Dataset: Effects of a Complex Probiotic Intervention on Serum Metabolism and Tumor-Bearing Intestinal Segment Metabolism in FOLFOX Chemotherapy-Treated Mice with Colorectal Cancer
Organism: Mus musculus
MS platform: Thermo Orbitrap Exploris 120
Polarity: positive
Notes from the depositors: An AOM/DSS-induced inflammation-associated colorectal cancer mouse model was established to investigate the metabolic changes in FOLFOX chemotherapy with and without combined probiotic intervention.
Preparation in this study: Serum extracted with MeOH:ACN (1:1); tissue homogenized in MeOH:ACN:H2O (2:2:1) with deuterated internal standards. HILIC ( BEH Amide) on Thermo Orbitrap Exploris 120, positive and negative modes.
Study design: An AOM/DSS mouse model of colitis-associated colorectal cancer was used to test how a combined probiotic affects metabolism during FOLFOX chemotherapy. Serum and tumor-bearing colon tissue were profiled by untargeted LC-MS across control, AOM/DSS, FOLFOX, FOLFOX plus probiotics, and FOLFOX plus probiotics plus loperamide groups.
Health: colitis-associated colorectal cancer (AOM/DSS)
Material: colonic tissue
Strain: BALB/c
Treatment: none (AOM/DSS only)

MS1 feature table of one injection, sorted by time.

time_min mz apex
3.70 580.184 9.7e5
3.70 98.986 9.7e5
3.70 240.100 9.5e5
3.70 262.604 8.8e5
3.70 86.096 8.6e5
3.70 626.175 7.9e5
3.70 277.083 6.9e5
3.70 166.064 6.3e5
3.70 98.983 6.2e5
3.70 71.074 5.7e5
3.70 405.634 5.7e5
3.70 415.267 4.7e5
3.70 90.034 3.3e5
3.70 70.023 2.8e5
3.70 142.035 2.8e5
3.71 167.010 1.0e6
3.71 340.101 9.6e5
3.71 344.073 9.3e5
3.71 383.069 6.9e5
3.71 86.098 5.7e5
3.71 356.077 5.3e5
3.71 368.110 4.8e5
3.71 381.043 4.7e5
3.71 400.039 4.7e5
3.71 378.069 4.5e5
3.72 509.163 1.6e6
3.72 227.081 1.3e6
3.72 440.060 9.0e5
3.72 414.186 8.5e5
3.72 188.992 7.3e5
3.72 189.123 7.2e5
3.72 176.092 5.5e5
3.73 517.129 1.5e6
3.73 225.207 1.4e6
3.73 274.187 1.3e6
3.73 322.072 8.0e5
3.73 206.152 7.4e5
3.73 360.124 6.0e5
3.73 302.145 4.0e5
3.73 503.114 3.6e5
